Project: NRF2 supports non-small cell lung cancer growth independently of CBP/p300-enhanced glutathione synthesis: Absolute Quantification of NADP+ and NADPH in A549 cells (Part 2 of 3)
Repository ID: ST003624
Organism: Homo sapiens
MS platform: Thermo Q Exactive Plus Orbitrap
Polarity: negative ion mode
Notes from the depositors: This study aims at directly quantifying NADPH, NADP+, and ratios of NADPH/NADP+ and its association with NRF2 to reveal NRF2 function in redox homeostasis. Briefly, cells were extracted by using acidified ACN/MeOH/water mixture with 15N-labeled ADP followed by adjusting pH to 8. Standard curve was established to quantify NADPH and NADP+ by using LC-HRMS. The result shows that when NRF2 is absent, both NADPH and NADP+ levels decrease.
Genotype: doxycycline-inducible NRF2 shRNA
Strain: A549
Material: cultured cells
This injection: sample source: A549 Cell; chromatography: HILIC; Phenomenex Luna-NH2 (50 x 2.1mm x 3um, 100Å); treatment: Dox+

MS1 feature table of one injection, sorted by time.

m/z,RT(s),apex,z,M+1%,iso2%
166.994,26,6.8e5,-,-,-
559.397,26,6.3e5,1,48,-
388.271,26,6.1e5,-,-,-
197.130,26,5.8e5,-,-,-
650.981,26,5.4e5,-,-,-
486.974,26,5.0e5,-,-,-
383.256,26,5.0e5,-,-,-
709.023,26,4.3e5,-,-,-
240.136,26,4.2e5,-,-,-
461.293,26,4.0e5,-,-,-
323.234,26,3.8e5,-,-,-
599.404,26,3.6e5,-,-,-
572.249,26,3.5e5,-,-,-
387.251,26,3.1e5,-,-,-
416.277,26,2.8e5,-,-,-
480.287,26,2.7e5,-,-,-
314.969,26,2.7e5,-,-,-
598.955,26,2.2e5,-,-,-
225.008,26,2.1e5,-,-,-
61.228,26,2.1e5,-,-,-
495.299,26,2.0e5,-,-,-
665.970,26,1.9e5,-,-,-
404.266,26,1.9e5,-,-,-
328.250,26,1.5e5,-,-,-
368.255,26,1.4e5,-,-,-
471.296,26,1.3e5,-,-,-
385.002,26,1.2e5,-,-,-
260.151,26,1.1e5,-,-,-
497.313,26,1.6e6,1,32,-
627.019,26,1.4e6,-,-,-
407.282,26,9.9e5,-,-,-
433.297,26,8.9e5,-,-,-
396.972,26,8.6e5,-,-,-
427.293,26,7.9e5,1,17,-
419.282,26,7.6e5,-,-,-
732.985,26,6.3e5,-,-,-
537.344,26,5.5e5,-,-,-
509.313,26,5.2e5,-,-,-
513.309,26,4.3e5,-,-,-
467.302,26,4.1e5,-,-,-
525.345,26,3.8e5,-,-,-
553.339,26,3.5e5,-,-,-
541.339,26,3.4e5,-,-,-
430.293,26,3.1e5,-,-,-
463.308,26,3.1e5,-,-,-
503.006,26,2.9e5,-,-,-
525.308,26,2.7e5,-,-,-
569.335,26,2.6e5,-,-,-
453.287,26,2.5e5,-,-,-
572.393,26,2.3e5,-,-,-
475.307,26,2.3e5,-,-,-
390.269,26,2.0e5,-,-,-
364.239,26,1.9e5,-,-,-
425.292,26,1.9e5,-,-,-
287.162,26,1.7e5,-,-,-
463.272,26,1.5e5,-,-,-
433.255,26,1.4e5,-,-,-
581.369,26,1.4e5,-,-,-
227.140,26,1.3e5,-,-,-
302.161,26,1.2e5,-,-,-
246.982,27,1.1e6,-,-,-
449.292,27,7.5e5,1,28,-
468.287,27,6.1e5,-,-,-
568.978,27,5.8e5,-,-,-
531.000,27,5.3e5,-,-,-
797.044,27,5.1e5,-,-,-
454.271,27,2.7e5,-,-,-
285.183,27,2.6e5,-,-,-
390.255,27,2.5e5,-,-,-
613.004,27,2.3e5,-,-,-
555.354,27,2.2e5,-,-,-
537.309,27,2.0e5,-,-,-
339.154,27,1.9e5,-,-,-
481.318,27,1.8e5,-,-,-
538.965,27,1.7e5,-,-,-
223.042,27,1.4e5,-,-,-
270.102,27,1.1e5,-,-,-
258.154,27,1.6e6,1,12,-
256.167,27,9.1e5,1,18,-
615.994,27,4.9e5,-,-,-
716.043,27,3.7e5,-,-,-
213.125,27,2.6e5,-,-,-
479.302,27,2.3e5,-,-,-
127.007,27,2.2e5,-,-,-
555.318,27,2.2e5,-,-,-
635.359,27,2.0e5,-,-,-
431.278,27,1.8e5,-,-,-
571.986,27,1.5e5,-,-,-
259.112,27,1.5e5,-,-,-
636.966,27,1.3e5,-,-,-
527.324,27,5.2e5,-,-,-
539.324,27,4.7e5,-,-,-
494.302,27,3.5e5,-,-,-
491.302,27,2.7e5,-,-,-
447.276,27,2.7e5,-,-,-
171.122,27,2.6e5,-,-,-
647.973,27,2.0e5,-,-,-
526.348,27,1.9e5,-,-,-
329.988,27,1.8e5,-,-,-
209.010,27,1.4e5,-,-,-
